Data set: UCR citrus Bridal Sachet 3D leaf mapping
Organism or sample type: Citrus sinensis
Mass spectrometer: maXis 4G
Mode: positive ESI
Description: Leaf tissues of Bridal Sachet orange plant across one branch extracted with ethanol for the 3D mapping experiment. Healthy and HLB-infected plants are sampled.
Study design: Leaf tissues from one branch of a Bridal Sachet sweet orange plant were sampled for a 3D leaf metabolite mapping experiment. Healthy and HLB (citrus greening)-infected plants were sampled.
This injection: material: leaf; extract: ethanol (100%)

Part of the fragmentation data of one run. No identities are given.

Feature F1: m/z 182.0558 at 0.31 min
Peak;m/z;norm. int.
1;113.963;85
2;136.018;92
3;136.084;78
4;153.127;145
5;157.970;64
6;162.054;113
7;163.052;135
8;165.052;81
9;165.092;99
10;165.108;78
11;171.060;124
12;182.056;999

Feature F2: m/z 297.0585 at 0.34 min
Peak;m/z;norm. int.
1;90.944;66
2;99.041;63
3;101.061;142
4;102.059;79
5;105.034;999
6;106.034;90
7;106.049;71
8;137.059;79
9;171.011;88
10;177.074;63
11;189.044;60
12;198.988;74
13;205.063;63
14;206.049;60
15;229.042;90
16;275.096;63
17;279.062;77
18;297.061;131

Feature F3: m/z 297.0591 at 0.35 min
Peak;m/z;norm. int.
1;105.032;999
2;110.010;158
3;150.087;113
4;166.081;99
5;170.028;167
6;178.001;108
7;180.057;122
8;180.997;131
9;193.050;136
10;195.020;122
11;206.020;122
12;215.026;122
13;227.957;167
14;264.272;118
15;279.048;136
16;281.156;99
17;286.038;99
18;297.063;203

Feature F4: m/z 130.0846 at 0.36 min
Peak;m/z;norm. int.
1;84.079;206
2;84.956;34
3;86.079;57
4;130.085;999

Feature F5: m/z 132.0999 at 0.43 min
Peak;m/z;norm. int.
1;86.095;999
2;87.100;46
3;113.958;63
4;130.065;125
5;132.103;519

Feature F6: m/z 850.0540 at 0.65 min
Peak;m/z;norm. int.
1;213.973;79
2;246.917;79
3;281.955;101
4;305.012;79
5;315.975;98
6;336.986;79
7;337.062;73
8;343.054;73
9;406.925;73
10;523.957;92
11;563.969;95
12;622.845;95
13;655.968;95
14;674.110;73
15;745.307;76
16;807.999;999
17;809.021;101
18;850.060;158

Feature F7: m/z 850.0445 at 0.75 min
Peak;m/z;norm. int.
1;163.974;115
2;245.939;196
3;247.106;141
4;266.923;201
5;289.000;125
6;294.854;105
7;319.934;261
8;337.921;120
9;348.172;206
10;371.162;105
11;433.022;141
12;488.873;156
13;636.210;135
14;639.165;161
15;656.995;135
16;668.342;135
17;807.998;999
18;809.006;407

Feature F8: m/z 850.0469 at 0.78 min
Peak;m/z;norm. int.
1;173.989;108
2;245.967;104
3;270.006;84
4;301.068;88
5;319.929;88
6;320.905;104
7;359.953;152
8;374.074;96
9;378.964;116
10;409.950;104
11;472.955;84
12;502.809;84
13;559.136;120
14;599.947;112
15;675.979;120
16;808.011;999
17;809.009;196
18;850.051;120

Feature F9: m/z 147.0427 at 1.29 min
Peak;m/z;norm. int.
1;91.053;126
2;118.063;112
3;118.956;116
4;119.025;78
5;119.046;393
6;132.972;97
7;136.990;53
8;147.041;999

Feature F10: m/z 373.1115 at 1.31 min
Peak;m/z;norm. int.
1;93.064;64
2;105.033;77
3;133.095;67
4;147.044;999
5;163.034;126
6;177.055;113
7;178.061;72
8;216.099;67
9;217.036;118
10;220.029;62
11;247.081;74
12;247.101;64
13;272.049;62
14;292.032;72
15;324.116;74
16;363.023;62
17;371.171;126
18;373.111;293

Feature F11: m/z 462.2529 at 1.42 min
Peak;m/z;norm. int.
1;89.057;70
2;133.085;70
3;265.139;38
4;283.173;999
5;284.180;126
6;462.255;182

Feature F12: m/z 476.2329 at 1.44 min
Peak;m/z;norm. int.
1;103.035;71
2;131.068;61
3;133.080;49
4;159.031;37
5;191.087;70
6;193.071;37
7;221.092;37
8;256.095;44
9;269.159;56
10;270.166;42
11;297.153;999
12;298.156;158
13;317.119;41
14;319.135;122
15;347.126;40
16;423.185;44
17;474.209;40
18;476.234;327

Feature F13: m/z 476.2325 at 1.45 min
Peak;m/z;norm. int.
1;89.061;95
2;103.037;196
3;127.040;37
4;133.086;81
5;147.039;37
6;161.057;44
7;163.096;34
8;177.053;53
9;177.111;86
10;205.128;30
11;235.111;31
12;297.152;999
13;298.155;158
14;319.092;33
15;319.136;169
16;345.132;33
17;474.194;34
18;476.232;413

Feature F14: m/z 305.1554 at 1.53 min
Peak;m/z;norm. int.
1;111.003;65
2;127.040;76
3;129.104;60
4;132.042;79
5;132.955;79
6;150.965;57
7;159.092;63
8;171.042;106
9;175.112;90
10;175.971;90
11;177.052;95
12;235.119;76
13;257.100;73
14;261.083;60
15;287.973;60
16;288.988;71
17;303.107;349
18;305.154;999

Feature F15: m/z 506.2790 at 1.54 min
Peak;m/z;norm. int.
1;89.058;190
2;109.029;37
3;133.084;289
4;145.046;37
5;177.051;32
6;177.107;45
7;207.065;70
8;221.135;44
9;239.149;46
10;327.199;999
11;328.204;155
12;329.208;70
13;349.055;34
14;504.253;31
15;506.279;342

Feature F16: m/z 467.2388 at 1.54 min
Peak;m/z;norm. int.
1;83.048;51
2;86.031;50
3;127.036;28
4;139.074;28
5;160.075;106
6;163.039;57
7;169.119;28
8;170.090;30
9;174.117;29
10;177.053;43
11;185.116;45
12;199.056;44
13;203.087;35
14;204.026;29
15;220.087;65
16;247.086;33
17;465.185;52
18;467.239;999

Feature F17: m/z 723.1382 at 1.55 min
Peak;m/z;norm. int.
1;105.032;132
2;147.041;107
3;162.025;101
4;177.054;999
5;178.058;135
6;185.151;101
7;199.035;440
8;221.004;101
9;233.031;179
10;259.107;248
11;266.993;101
12;287.109;104
13;337.045;204
14;406.158;219
15;409.073;970
16;410.075;374
17;411.077;130
18;494.197;107

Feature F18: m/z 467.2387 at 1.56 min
Peak;m/z;norm. int.
1;107.081;62
2;128.981;49
3;146.062;48
4;160.073;139
5;163.072;62
6;169.120;56
7;181.059;48
8;197.072;69
9;218.996;49
10;227.096;49
11;244.991;53
12;264.100;76
13;268.106;60
14;274.105;49
15;305.085;49
16;443.048;56
17;465.189;143
18;467.238;999

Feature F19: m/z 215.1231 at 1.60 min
Peak;m/z;norm. int.
1;105.034;103
2;116.984;54
3;128.982;46
4;132.979;43
5;146.994;68
6;161.001;127
7;171.076;68
8;173.083;54
9;177.000;51
10;177.044;79
11;199.126;51
12;203.047;43
13;205.050;70
14;213.102;160
15;215.122;999

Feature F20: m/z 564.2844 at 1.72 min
Peak;m/z;norm. int.
1;87.042;145
2;103.038;290
3;133.086;194
4;145.027;145
5;177.054;678
6;177.109;145
7;204.069;357
8;205.122;211
9;207.066;172
10;291.032;255
11;313.069;172
12;367.083;172
13;369.090;172
14;382.229;198
15;385.205;999
16;407.190;216
17;426.089;145
18;564.289;440

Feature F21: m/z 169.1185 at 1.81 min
Peak;m/z;norm. int.
1;84.956;63
2;109.061;76
3;125.056;99
4;153.087;79
5;169.119;999

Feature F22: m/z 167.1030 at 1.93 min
Peak;m/z;norm. int.
1;81.069;78
2;84.960;91
3;119.046;120
4;125.971;107
5;143.992;103
6;149.073;136
7;150.117;95
8;151.097;202
9;167.100;999

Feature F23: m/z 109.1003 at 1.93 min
Peak;m/z;norm. int.
1;81.071;102
2;88.951;72
3;96.006;149
4;99.947;77
5;109.099;999

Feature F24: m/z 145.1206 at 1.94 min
Peak;m/z;norm. int.
1;81.067;83
2;109.101;815
3;127.111;999
4;128.959;47
5;145.117;108

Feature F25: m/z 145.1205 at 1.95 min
Peak;m/z;norm. int.
1;81.067;102
2;109.101;999
3;110.101;43
4;122.036;50
5;127.110;928
6;128.120;67
7;145.118;171

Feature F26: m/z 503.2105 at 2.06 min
Peak;m/z;norm. int.
1;119.047;145
2;135.115;70
3;166.116;58
4;175.038;167
5;179.070;58
6;193.129;55
7;207.065;999
8;219.137;55
9;246.111;74
10;289.053;58
11;318.083;58
12;341.113;56
13;342.149;81
14;369.118;132
15;445.496;58
16;500.206;99
17;501.234;67
18;503.214;946

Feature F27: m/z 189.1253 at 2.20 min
Peak;m/z;norm. int.
1;85.027;43
2;107.088;48
3;119.078;51
4;143.078;36
5;145.097;117
6;147.114;61
7;156.088;43
8;159.073;64
9;160.114;46
10;172.123;28
11;174.099;41
12;189.125;999

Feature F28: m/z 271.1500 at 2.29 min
Peak;m/z;norm. int.
1;83.048;28
2;112.989;23
3;126.052;11
4;131.001;30
5;145.079;26
6;152.098;27
7;173.002;42
8;174.961;29
9;201.079;53
10;222.017;18
11;247.078;38
12;250.064;36
13;252.094;23
14;253.102;29
15;253.179;18
16;271.150;999

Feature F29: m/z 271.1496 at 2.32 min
Peak;m/z;norm. int.
1;107.049;15
2;133.986;11
3;147.115;12
4;162.029;14
5;166.999;15
6;171.117;14
7;186.102;12
8;191.017;12
9;205.091;12
10;231.960;15
11;244.998;21
12;247.082;20
13;247.257;19
14;249.112;11
15;251.025;31
16;252.091;31
17;254.075;14
18;271.149;999

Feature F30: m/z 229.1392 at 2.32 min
Peak;m/z;norm. int.
1;97.029;42
2;108.087;42
3;125.960;38
4;127.038;48
5;128.947;61
6;163.935;48
7;164.150;44
8;166.044;42
9;183.031;63
10;200.998;31
11;222.093;48
12;229.138;999

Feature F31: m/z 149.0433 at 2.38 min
Peak;m/z;norm. int.
1;105.071;71
2;107.046;92
3;133.012;629
4;149.046;999

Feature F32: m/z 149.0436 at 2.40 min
Peak;m/z;norm. int.
1;75.031;63
2;91.052;29
3;93.069;35
4;114.993;27
5;130.048;17
6;132.051;18
7;133.013;315
8;149.043;999

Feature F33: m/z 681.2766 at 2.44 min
Peak;m/z;norm. int.
1;202.102;113
2;206.080;126
3;207.062;260
4;214.082;118
5;243.112;110
6;259.106;610
7;271.105;134
8;283.105;137
9;287.097;188
10;301.118;634
11;302.099;161
12;319.126;822
13;320.138;164
14;335.123;137
15;337.134;999
16;337.170;145
17;526.220;132
18;664.267;166

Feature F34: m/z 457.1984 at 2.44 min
Peak;m/z;norm. int.
1;103.077;410
2;115.051;383
3;147.055;534
4;149.020;383
5;149.097;451
6;153.075;520
7;153.093;451
8;160.073;999
9;161.092;397
10;177.057;520
11;182.083;520
12;188.168;438
13;193.054;438
14;209.143;643
15;249.078;547
16;269.104;739
17;455.166;547
18;455.228;616

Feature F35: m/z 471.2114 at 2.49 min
Peak;m/z;norm. int.
1;86.093;142
2;121.099;127
3;127.039;209
4;133.084;138
5;145.051;119
6;151.036;123
7;151.111;145
8;160.077;216
9;161.074;130
10;204.134;127
11;207.066;227
12;209.141;171
13;223.077;134
14;327.203;119
15;344.076;127
16;425.265;127
17;437.248;130
18;471.210;999

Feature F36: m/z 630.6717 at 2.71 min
Peak;m/z;norm. int.
1;85.028;94
2;129.052;98
3;147.060;81
4;153.017;209
5;177.052;185
6;303.084;999
7;304.086;253
8;331.097;88
9;345.090;82
10;377.054;75
11;413.117;70
12;431.130;166
13;449.138;238
14;465.136;156
15;466.145;87
16;476.115;261
17;627.351;120
18;630.671;87

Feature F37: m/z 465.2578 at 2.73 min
Peak;m/z;norm. int.
1;85.023;36
2;115.050;44
3;127.033;60
4;149.097;54
5;160.075;149
6;163.058;34
7;173.160;40
8;177.052;68
9;208.079;35
10;243.126;41
11;244.134;43
12;289.058;42
13;301.080;46
14;303.085;324
15;304.085;62
16;420.204;79
17;463.126;35
18;465.257;999

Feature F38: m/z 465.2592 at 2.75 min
Peak;m/z;norm. int.
1;85.028;100
2;121.098;96
3;140.031;90
4;153.016;379
5;160.077;209
6;161.079;84
7;167.102;109
8;177.052;292
9;181.086;84
10;201.177;84
11;216.088;90
12;267.233;109
13;293.049;93
14;301.070;129
15;303.084;999
16;356.754;87
17;420.201;93
18;465.265;841

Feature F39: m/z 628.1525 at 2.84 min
Peak;m/z;norm. int.
1;109.098;167
2;133.097;258
3;169.119;233
4;177.046;132
5;203.067;160
6;203.110;139
7;207.061;230
8;243.206;132
9;301.068;999
10;303.086;672
11;305.244;285
12;317.062;233
13;342.261;157
14;359.300;164
15;394.058;174
16;449.142;230
17;465.143;150
18;626.294;150

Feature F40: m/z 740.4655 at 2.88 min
Peak;m/z;norm. int.
1;129.061;134
2;133.084;174
3;145.025;127
4;151.098;127
5;177.055;214
6;201.167;127
7;207.063;501
8;226.106;182
9;281.076;134
10;357.134;127
11;574.718;160
12;578.165;131
13;689.273;142
14;723.427;229
15;724.434;164
16;737.234;145
17;737.305;164
18;740.471;999

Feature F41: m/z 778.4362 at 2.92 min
Peak;m/z;norm. int.
1;121.111;57
2;133.099;52
3;137.058;110
4;185.096;61
5;185.129;54
6;207.064;134
7;228.992;49
8;291.175;52
9;305.149;63
10;315.146;55
11;317.055;88
12;333.116;54
13;369.124;70
14;369.232;52
15;395.174;54
16;451.194;57
17;523.277;60
18;778.433;999

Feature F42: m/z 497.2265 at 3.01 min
Peak;m/z;norm. int.
1;83.047;160
2;119.094;142
3;127.036;218
4;160.071;235
5;187.148;195
6;189.070;142
7;211.167;195
8;234.106;142
9;235.168;195
10;245.170;155
11;279.235;204
12;299.251;182
13;311.151;160
14;319.066;200
15;347.166;146
16;455.223;155
17;477.148;173
18;497.221;999

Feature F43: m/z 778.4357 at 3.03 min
Peak;m/z;norm. int.
1;126.064;134
2;145.050;115
3;207.067;264
4;208.106;104
5;215.105;130
6;217.085;126
7;224.121;111
8;233.125;104
9;256.157;108
10;292.153;104
11;329.081;163
12;332.108;123
13;387.139;130
14;405.135;123
15;435.184;149
16;525.228;108
17;565.324;104
18;778.435;999

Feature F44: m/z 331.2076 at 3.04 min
Peak;m/z;norm. int.
1;329.192;272
2;331.207;999

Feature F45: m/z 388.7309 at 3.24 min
Peak;m/z;norm. int.
1;89.060;999
2;103.075;478
3;140.093;174
4;147.101;304
5;150.068;159
6;162.110;174
7;163.106;188
8;177.093;150
9;182.097;179
10;191.122;203
11;195.111;362
12;210.117;154
13;221.140;188
14;225.086;227
15;267.113;241
16;295.147;159
17;380.216;265
18;386.242;256

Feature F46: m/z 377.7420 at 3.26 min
Peak;m/z;norm. int.
1;89.058;941
2;102.066;151
3;103.075;999
4;119.084;151
5;133.083;422
6;147.102;462
7;151.081;129
8;155.097;129
9;177.111;164
10;188.105;213
11;221.126;191
12;261.164;138
13;295.117;138
14;345.799;155
15;352.781;142
16;375.233;449
17;376.132;160
18;376.241;195

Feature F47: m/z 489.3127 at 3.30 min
Peak;m/z;norm. int.
1;89.060;177
2;105.033;81
3;121.089;63
4;133.086;85
5;145.028;209
6;159.096;63
7;163.127;87
8;177.051;999
9;177.114;116
10;178.062;102
11;188.100;61
12;197.072;77
13;210.114;61
14;254.140;102
15;311.121;71
16;370.090;97
17;406.176;71
18;471.007;65

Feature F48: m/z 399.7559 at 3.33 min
Peak;m/z;norm. int.
1;89.057;999
2;103.075;785
3;119.066;136
4;124.076;136
5;133.085;940
6;147.096;164
7;156.054;150
8;162.104;159
9;168.106;336
10;175.027;150
11;177.110;540
12;194.083;145
13;210.121;145
14;221.131;223
15;239.136;145
16;265.167;223
17;293.133;154
18;357.129;150

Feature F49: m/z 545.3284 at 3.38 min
Peak;m/z;norm. int.
1;127.049;70
2;131.105;88
3;145.047;81
4;173.095;81
5;176.975;63
6;177.057;140
7;207.062;106
8;235.175;67
9;257.137;81
10;275.202;81
11;284.105;83
12;367.244;140
13;459.194;74
14;507.486;83
15;529.308;72
16;536.734;77
17;543.311;526
18;545.332;999

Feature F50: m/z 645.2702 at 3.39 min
Peak;m/z;norm. int.
1;160.073;34
2;177.058;42
3;235.101;39
4;250.094;56
5;259.080;59
6;281.168;80
7;282.174;38
8;331.116;96
9;331.175;39
10;384.100;41
11;478.211;33
12;483.212;138
13;552.191;34
14;642.325;42
15;642.786;33
16;643.212;38
17;643.279;86
18;645.271;999

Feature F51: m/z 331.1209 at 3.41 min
Peak;m/z;norm. int.
1;97.028;42
2;130.997;42
3;170.049;46
4;172.066;45
5;172.092;54
6;173.100;52
7;186.037;45
8;190.044;39
9;193.006;58
10;210.066;39
11;231.052;63
12;237.088;45
13;249.126;43
14;250.095;411
15;281.062;40
16;299.117;45
17;321.044;46
18;331.121;999

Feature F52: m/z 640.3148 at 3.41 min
Peak;m/z;norm. int.
1;85.063;41
2;149.096;55
3;161.132;48
4;171.113;47
5;189.125;50
6;207.059;67
7;207.138;66
8;243.159;46
9;281.102;40
10;281.173;999
11;282.179;220
12;299.187;125
13;316.056;144
14;331.079;358
15;331.114;67
16;332.091;52
17;461.237;59
18;483.219;84

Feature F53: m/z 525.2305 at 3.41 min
Peak;m/z;norm. int.
1;109.098;175
2;121.098;198
3;137.130;248
4;165.088;195
5;197.153;153
6;257.173;187
7;275.163;267
8;289.249;255
9;307.261;366
10;325.275;206
11;327.285;153
12;328.275;187
13;353.115;156
14;371.299;153
15;481.248;385
16;523.244;267
17;523.294;690
18;525.227;999

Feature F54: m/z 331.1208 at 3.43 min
Peak;m/z;norm. int.
1;85.029;142
2;130.996;100
3;154.968;112
4;194.041;146
5;206.104;137
6;212.083;129
7;216.906;137
8;233.082;104
9;235.090;117
10;250.093;400
11;259.095;133
12;262.805;171
13;277.057;104
14;281.184;112
15;297.150;112
16;299.119;137
17;315.120;133
18;331.123;999

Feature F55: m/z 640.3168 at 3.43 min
Peak;m/z;norm. int.
1;147.118;86
2;149.138;88
3;161.128;73
4;180.066;67
5;181.044;69
6;207.064;174
7;207.132;131
8;219.095;73
9;229.072;112
10;281.173;999
11;282.181;195
12;299.183;88
13;316.053;199
14;331.080;684
15;331.126;88
16;332.083;107
17;516.105;69
18;637.198;73

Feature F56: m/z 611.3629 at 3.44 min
Peak;m/z;norm. int.
1;109.101;204
2;121.100;202
3;123.114;174
4;137.131;200
5;147.113;274
6;149.131;262
7;207.064;174
8;277.252;186
9;289.248;321
10;291.266;494
11;297.278;170
12;307.264;772
13;309.277;492
14;326.269;159
15;327.288;999
16;328.287;294
17;345.301;219
18;609.284;190

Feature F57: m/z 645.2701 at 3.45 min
Peak;m/z;norm. int.
1;193.157;139
2;213.161;139
3;250.112;148
4;280.071;118
5;287.121;135
6;303.129;126
7;313.109;118
8;363.229;118
9;377.288;131
10;382.182;135
11;398.178;173
12;461.198;148
13;483.220;198
14;557.297;131
15;607.901;118
16;643.273;131
17;643.310;207
18;645.271;999

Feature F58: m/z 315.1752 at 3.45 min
Peak;m/z;norm. int.
1;95.094;90
2;111.118;116
3;141.022;93
4;149.061;129
5;156.947;63
6;191.024;86
7;197.120;70
8;215.940;100
9;217.014;63
10;255.120;106
11;271.104;53
12;280.228;50
13;284.107;93
14;312.119;43
15;315.174;999

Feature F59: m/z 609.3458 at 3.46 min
Peak;m/z;norm. int.
1;95.090;123
2;123.116;233
3;153.128;140
4;165.124;197
5;277.249;236
6;289.252;714
7;290.258;201
8;291.265;368
9;297.274;154
10;307.262;999
11;308.265;356
12;323.257;160
13;325.271;395
14;327.287;432
15;343.283;140
16;370.154;125
17;591.271;145
18;607.278;478

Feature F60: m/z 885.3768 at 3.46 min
Peak;m/z;norm. int.
1;146.056;245
2;157.097;417
3;225.101;97
4;227.116;82
5;245.143;82
6;250.117;107
7;259.073;86
8;282.121;121
9;285.118;90
10;286.151;228
11;330.144;327
12;330.184;97
13;343.108;84
14;361.155;115
15;373.186;92
16;385.169;181
17;395.168;187
18;885.380;999

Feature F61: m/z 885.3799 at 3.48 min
Peak;m/z;norm. int.
1;146.060;52
2;157.097;63
3;182.080;33
4;185.087;49
5;207.068;33
6;216.058;39
7;217.132;37
8;231.085;31
9;276.100;55
10;286.106;41
11;286.153;40
12;330.143;75
13;385.176;77
14;442.191;37
15;605.220;43
16;606.236;31
17;868.342;33
18;885.380;999

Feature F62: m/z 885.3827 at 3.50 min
Peak;m/z;norm. int.
1;120.071;444
2;137.070;652
3;146.057;763
4;166.056;444
5;174.045;555
6;207.061;999
7;269.124;527
8;285.194;624
9;376.664;458
10;386.193;638
11;387.126;458
12;452.168;444
13;453.180;458
14;534.188;513
15;545.225;458
16;557.227;486
17;559.256;666
18;881.429;555

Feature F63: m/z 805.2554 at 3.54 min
Peak;m/z;norm. int.
1;129.052;204
2;147.061;156
3;149.056;401
4;153.016;802
5;153.054;305
6;179.032;483
7;191.074;156
8;195.064;394
9;237.075;223
10;256.073;152
11;263.050;186
12;300.158;163
13;311.091;468
14;479.134;312
15;480.176;160
16;497.147;999
17;498.143;353
18;641.237;193

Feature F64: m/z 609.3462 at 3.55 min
Peak;m/z;norm. int.
1;109.098;111
2;151.111;346
3;159.115;131
4;169.124;123
5;199.130;117
6;207.062;216
7;271.248;158
8;287.236;125
9;289.248;368
10;303.081;190
11;305.246;148
12;307.260;999
13;308.261;119
14;325.272;133
15;326.277;140
16;343.284;180
17;549.215;121
18;555.317;166

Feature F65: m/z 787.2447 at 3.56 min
Peak;m/z;norm. int.
1;85.029;222
2;131.055;176
3;153.016;452
4;183.012;142
5;195.028;214
6;207.066;153
7;304.319;157
8;311.092;999
9;312.093;260
10;333.093;168
11;355.119;142
12;423.190;176
13;435.330;134
14;479.098;207
15;479.138;432
16;480.153;176
17;590.186;142
18;785.451;199

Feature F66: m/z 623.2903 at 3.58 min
Peak;m/z;norm. int.
1;79.053;37
2;119.084;51
3;123.113;36
4;133.099;48
5;165.125;35
6;171.118;64
7;207.139;126
8;281.172;999
9;282.178;153
10;289.251;80
11;299.118;34
12;299.183;350
13;300.185;39
14;305.247;82
15;307.267;102
16;323.258;76
17;325.277;45
18;343.285;46

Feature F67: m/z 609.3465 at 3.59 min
Peak;m/z;norm. int.
1;107.085;157
2;121.099;280
3;137.131;145
4;139.110;169
5;151.110;172
6;153.127;326
7;161.130;201
8;287.237;366
9;289.248;569
10;290.256;214
11;305.246;481
12;307.262;999
13;308.267;201
14;323.258;248
15;324.258;160
16;325.274;498
17;326.268;147
18;537.319;147

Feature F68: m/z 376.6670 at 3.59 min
Peak;m/z;norm. int.
1;105.068;75
2;171.054;68
3;216.063;81
4;233.032;85
5;265.161;64
6;293.681;68
7;298.115;70
8;308.100;66
9;315.193;85
10;326.146;210
11;331.114;66
12;332.166;72
13;342.147;88
14;354.651;405
15;355.152;263
16;358.682;72
17;363.174;66
18;376.665;999

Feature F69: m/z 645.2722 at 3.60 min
Peak;m/z;norm. int.
1;163.073;101
2;243.110;153
3;283.075;52
4;285.119;137
5;286.132;108
6;303.132;186
7;313.109;56
8;317.036;75
9;376.671;207
10;377.163;61
11;465.173;52
12;483.209;63
13;485.225;61
14;582.742;68
15;602.260;57
16;642.379;52
17;643.335;71
18;645.276;999

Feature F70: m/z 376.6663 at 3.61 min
Peak;m/z;norm. int.
1;120.013;47
2;138.100;36
3;185.120;39
4;203.094;46
5;227.039;61
6;245.096;42
7;272.103;56
8;311.121;60
9;314.111;49
10;324.114;41
11;340.658;126
12;341.137;39
13;346.159;37
14;354.654;230
15;355.153;90
16;355.650;42
17;370.150;41
18;376.667;999

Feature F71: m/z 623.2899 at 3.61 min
Peak;m/z;norm. int.
1;109.101;157
2;169.132;150
3;207.066;263
4;207.142;157
5;281.169;999
6;282.173;346
7;289.246;193
8;299.177;248
9;305.243;330
10;307.256;208
11;323.258;448
12;324.262;169
13;325.272;381
14;337.232;161
15;339.253;150
16;341.263;212
17;376.660;256
18;621.240;268

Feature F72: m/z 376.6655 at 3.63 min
Peak;m/z;norm. int.
1;105.068;84
2;136.036;87
3;232.108;87
4;274.124;90
5;287.051;93
6;295.211;87
7;303.144;109
8;312.972;87
9;322.987;101
10;331.651;171
11;340.654;292
12;353.653;227
13;353.695;98
14;354.654;446
15;355.146;185
16;355.652;81
17;368.206;95
18;376.667;999

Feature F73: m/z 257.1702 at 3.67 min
Peak;m/z;norm. int.
1;150.095;95
2;151.107;109
3;211.091;99
4;222.124;67
5;234.063;64
6;237.104;106
7;239.137;138
8;255.066;78
9;257.170;999

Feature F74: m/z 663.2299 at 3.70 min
Peak;m/z;norm. int.
1;109.102;126
2;121.100;323
3;131.087;109
4;149.095;999
5;150.095;122
6;217.045;241
7;228.189;109
8;249.034;102
9;251.102;116
10;289.122;102
11;353.090;119
12;353.126;105
13;361.093;292
14;361.165;102
15;530.204;109
16;570.214;156
17;578.311;129
18;632.208;105
